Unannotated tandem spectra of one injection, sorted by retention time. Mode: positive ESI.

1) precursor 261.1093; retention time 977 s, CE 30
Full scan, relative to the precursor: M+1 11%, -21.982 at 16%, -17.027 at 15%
DOMINANT (>50%) at m/z 261.1091.
MINOR (5-20%) at m/z 50.9940,155.0699,169.1858,173.0804,193.1772.

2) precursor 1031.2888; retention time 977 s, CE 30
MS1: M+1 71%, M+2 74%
DOMINANT (>50%) at m/z 384.3243,702.9603.
MAJOR (20-50%) at m/z 78.9680,115.8964,120.8617,130.9528,185.7943,203.1774,207.1375,373.9464,385.3273,399.4013,492.9488,676.9883,688.4325,776.1671.

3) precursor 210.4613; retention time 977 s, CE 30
DOMINANT (>50%) at m/z 168.0762.
MAJOR (20-50%) at m/z 59.0497,128.0189,193.1325.

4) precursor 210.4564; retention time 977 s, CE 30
DOMINANT (>50%) at m/z 168.0764.
MAJOR (20-50%) at m/z 52.9998,102.1199,107.8843,147.0501,193.1332.
MINOR (5-20%) at m/z 84.0602,181.2001.

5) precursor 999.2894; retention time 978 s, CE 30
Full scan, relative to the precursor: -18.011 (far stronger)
DOMINANT (>50%) at m/z 213.7499,213.7627.
MAJOR (20-50%) at m/z 166.7996,276.8924,387.4059,851.6152,941.4240.

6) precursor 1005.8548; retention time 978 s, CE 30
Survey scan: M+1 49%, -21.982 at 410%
DOMINANT (>50%) at m/z 705.5880,1005.8539.
MAJOR (20-50%) at m/z 211.1585.
MINOR (5-20%) at m/z 211.1475.
TRACE (<5%) at m/z 96.1238,120.9406,120.9457,128.8299,155.9221,183.9564,226.1235,299.2108,321.2224,360.0748,369.0110,392.7753,527.4932,535.6321,680.4163,857.9660,938.9012.

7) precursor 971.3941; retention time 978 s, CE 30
DOMINANT (>50%) at m/z 702.2961,851.8876.
MAJOR (20-50%) at m/z 208.0781,529.8092.

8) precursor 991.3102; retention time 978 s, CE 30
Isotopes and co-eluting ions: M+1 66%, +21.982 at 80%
DOMINANT (>50%) at m/z 211.2014.
MINOR (5-20%) at m/z 68.9537,87.0186,95.0989,248.2817,335.2585,879.5289,946.3813.

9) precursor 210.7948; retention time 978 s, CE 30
DOMINANT (>50%) at m/z 128.0190,147.0502.
MAJOR (20-50%) at m/z 86.9931,105.0036,105.0337,110.0089,149.0596,165.0609.
MINOR (5-20%) at m/z 51.0324,97.0758,142.0218.

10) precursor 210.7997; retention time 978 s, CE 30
DOMINANT (>50%) at m/z 128.0191,147.0500.
MAJOR (20-50%) at m/z 86.9930,110.0087,149.0595,165.0604,170.0659.
MINOR (5-20%) at m/z 105.0337,188.8647.

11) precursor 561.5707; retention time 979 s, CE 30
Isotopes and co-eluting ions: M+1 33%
DOMINANT (>50%) at m/z 69.0452,210.1959,561.5710.
MAJOR (20-50%) at m/z 210.1825,210.2066.
MINOR (5-20%) at m/z 52.9718,55.0608,61.0377,64.0821,78.9580,107.0327,129.9939,148.8961,161.8428,189.0927,210.1739,210.2166,248.7198,372.4073.

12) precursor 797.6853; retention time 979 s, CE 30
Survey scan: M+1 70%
DOMINANT (>50%) at m/z 97.0763.
TRACE (<5%) at m/z 113.1074.

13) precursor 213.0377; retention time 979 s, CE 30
DOMINANT (>50%) at m/z 88.0760,171.0130.
MAJOR (20-50%) at m/z 84.0434,95.0860,98.8899,130.0162,130.0640,139.9077,142.9442,144.8168,153.0913.

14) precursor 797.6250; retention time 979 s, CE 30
DOMINANT (>50%) at m/z 97.0762.

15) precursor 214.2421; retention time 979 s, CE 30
DOMINANT (>50%) at m/z 191.0236.
MAJOR (20-50%) at m/z 109.1015.
MINOR (5-20%) at m/z 154.1222,176.8188.

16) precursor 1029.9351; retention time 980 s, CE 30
DOMINANT (>50%) at m/z 384.3252,385.3286.
MAJOR (20-50%) at m/z 401.3520,402.3546,703.0996.
MINOR (5-20%) at m/z 88.0087,136.0562,390.3940,465.5456,524.1227,703.1616,716.0695,722.5020,769.2202,872.3870.

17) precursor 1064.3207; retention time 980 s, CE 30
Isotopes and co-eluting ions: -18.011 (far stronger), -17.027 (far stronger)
DOMINANT (>50%) at m/z 97.0763.
MINOR (5-20%) at m/z 98.0796,609.7015,703.1338.
TRACE (<5%) at m/z 100.1120,107.0088,562.7897,726.5343.

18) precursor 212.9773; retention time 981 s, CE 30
DOMINANT (>50%) at m/z 88.0761,171.0140.
MAJOR (20-50%) at m/z 60.0424,68.9260,70.9628,161.8078,196.1259,200.9550.

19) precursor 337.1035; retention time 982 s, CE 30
DOMINANT (>50%) at m/z 337.1034.
MINOR (5-20%) at m/z 73.9366,85.0786,90.9490,96.9231,99.8556,237.2440,310.9863.

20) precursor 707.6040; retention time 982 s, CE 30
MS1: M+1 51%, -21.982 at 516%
DOMINANT (>50%) at m/z 707.6038.
TRACE (<5%) at m/z 69.0452,86.9370,189.1701,189.8166,290.3583,295.7775,371.3594,420.2110,591.5743,603.5415,605.6723,625.4089,653.7904,656.3180,701.4468.

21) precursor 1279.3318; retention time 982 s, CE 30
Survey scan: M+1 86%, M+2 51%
DOMINANT (>50%) at m/z 285.0089,299.0610,355.0690,359.0275.
MAJOR (20-50%) at m/z 91.0577,149.0446,167.0550,225.0424,286.0096,356.0692,360.0283.
MINOR (5-20%) at m/z 223.0630,239.0943,268.9774,281.0505,300.0611,341.0173,344.9760,702.5641.
TRACE (<5%) at m/z 161.9077,223.1406,224.0639,226.0434,227.0220,227.0392,266.9974,269.9771,324.9841,327.0576,342.0190,342.9947,359.9877,409.6779,429.0894,430.0866,1139.8329.

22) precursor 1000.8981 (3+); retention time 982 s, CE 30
DOMINANT (>50%) at m/z 384.3254,401.3516.
MAJOR (20-50%) at m/z 302.5603,665.5981.
MINOR (5-20%) at m/z 385.3284,685.4512,702.5366,2139.9695,2690.5959,2733.1443.
TRACE (<5%) at m/z 228.8741.

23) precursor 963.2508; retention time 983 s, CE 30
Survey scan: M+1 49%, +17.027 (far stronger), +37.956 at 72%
DOMINANT (>50%) at m/z 73.0473,91.0577,167.0551,239.0943,299.0609,359.0275.
MAJOR (20-50%) at m/z 149.0446,221.0839,225.0424,285.0090,355.0691.
MINOR (5-20%) at m/z 114.0734,227.0213,281.0505,341.0168,344.9755,381.3826,415.0358.
TRACE (<5%) at m/z 100.1123,342.9958,418.9946,645.6263.

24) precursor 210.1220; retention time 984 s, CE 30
DOMINANT (>50%) at m/z 168.0768.
MAJOR (20-50%) at m/z 50.9356,120.0476,193.1338.

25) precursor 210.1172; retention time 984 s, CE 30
DOMINANT (>50%) at m/z 168.0765.
MAJOR (20-50%) at m/z 59.0498.
MINOR (5-20%) at m/z 51.9094,84.0057,89.9656,109.1145,116.9071,193.1335,207.8626.

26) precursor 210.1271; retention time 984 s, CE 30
DOMINANT (>50%) at m/z 168.0764.
MINOR (5-20%) at m/z 67.5310,75.4652,115.2783,142.2774,193.1328.

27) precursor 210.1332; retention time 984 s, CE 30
DOMINANT (>50%) at m/z 168.0763.
MAJOR (20-50%) at m/z 59.0497.
MINOR (5-20%) at m/z 82.8800,134.1172,161.8686.

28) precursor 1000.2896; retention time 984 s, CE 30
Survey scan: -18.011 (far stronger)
DOMINANT (>50%) at m/z 384.3259.
MAJOR (20-50%) at m/z 401.3523,584.2337,709.7180,748.9553,829.6766.
MINOR (5-20%) at m/z 78.0513,114.1537,130.0649.

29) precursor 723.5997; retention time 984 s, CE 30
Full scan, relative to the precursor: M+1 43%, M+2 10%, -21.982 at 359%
DOMINANT (>50%) at m/z 723.5993.
TRACE (<5%) at m/z 51.9779,58.9568,62.0144,83.0607,126.0373,147.1441,179.8783,210.8880,316.0412,433.0814,495.2633,591.3129,594.7001,643.2391,701.8160.

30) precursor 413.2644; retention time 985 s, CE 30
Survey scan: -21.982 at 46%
DOMINANT (>50%) at m/z 211.1052.
MAJOR (20-50%) at m/z 211.0919.
MINOR (5-20%) at m/z 58.9592,64.9593,211.1251,284.8216,379.2906.

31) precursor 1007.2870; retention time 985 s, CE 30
DOMINANT (>50%) at m/z 706.5908.
MAJOR (20-50%) at m/z 73.0473,162.0043,195.0638,285.0089,299.0616,355.0701,496.4937,553.9016,703.1293,703.1884,705.5898,909.5745.
MINOR (5-20%) at m/z 88.9442.

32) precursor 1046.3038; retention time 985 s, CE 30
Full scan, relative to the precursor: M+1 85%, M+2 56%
DOMINANT (>50%) at m/z 83.0607.
TRACE (<5%) at m/z 84.0641.

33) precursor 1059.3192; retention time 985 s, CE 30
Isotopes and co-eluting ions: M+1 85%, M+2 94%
DOMINANT (>50%) at m/z 97.0762.
MINOR (5-20%) at m/z 211.0174.

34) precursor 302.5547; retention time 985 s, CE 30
DOMINANT (>50%) at m/z 103.8689,140.0341,161.8914,182.0821,237.8480.

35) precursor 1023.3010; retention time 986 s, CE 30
DOMINANT (>50%) at m/z 83.0608.
MAJOR (20-50%) at m/z 299.0623,316.3063,385.3297,445.9281,506.3575,549.5206,709.5760,787.9171,993.2501.

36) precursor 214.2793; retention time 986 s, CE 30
DOMINANT (>50%) at m/z 191.0238.
MAJOR (20-50%) at m/z 95.0860.
MINOR (5-20%) at m/z 65.9701,110.0165,151.0033.

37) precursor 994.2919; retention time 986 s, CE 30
DOMINANT (>50%) at m/z 73.0474,91.0576,167.0552,225.0426,239.0945,299.0611,359.0277.
MAJOR (20-50%) at m/z 149.0445,221.0839,285.0087,355.0682,702.5854.
MINOR (5-20%) at m/z 132.8573,132.8952,153.0210,237.8310,281.0509,341.0183,370.8536,415.0336,539.3318,829.3002.

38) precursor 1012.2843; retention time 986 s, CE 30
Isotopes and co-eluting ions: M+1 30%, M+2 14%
DOMINANT (>50%) at m/z 384.3251.
MAJOR (20-50%) at m/z 82.9384,105.0701,165.1968,358.2735,401.3529,412.3560,497.7249,558.7764,592.4794,600.1801,601.2504,699.4482,791.2885,968.0048.
MINOR (5-20%) at m/z 84.9755.

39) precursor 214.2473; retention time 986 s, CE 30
DOMINANT (>50%) at m/z 191.0235,210.2348,210.2475.
MAJOR (20-50%) at m/z 210.2541,210.2570.
MINOR (5-20%) at m/z 209.9458.

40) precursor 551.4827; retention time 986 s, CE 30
DOMINANT (>50%) at m/z 210.2326.
MAJOR (20-50%) at m/z 210.2189.
MINOR (5-20%) at m/z 64.0506,65.0170,71.0859,86.1070,86.1163,143.0634,157.1715,184.8332,199.7633,239.7250,287.8720,311.7904,315.0197,439.2022,495.2634,499.7453,551.4767.

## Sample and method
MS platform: Thermo Q Exactive HF-X Orbitrap
Method: reversed phase C30, polarity switching
Run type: pooled QC
Run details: sec fraction: QC Pool; sample source: Plasma VLDL Fraction; chromatography: Reversed phase; Thermo Accucore C30 (150 x 2.1 mm, 2.6 µm); material: Blood (plasma)
Dataset: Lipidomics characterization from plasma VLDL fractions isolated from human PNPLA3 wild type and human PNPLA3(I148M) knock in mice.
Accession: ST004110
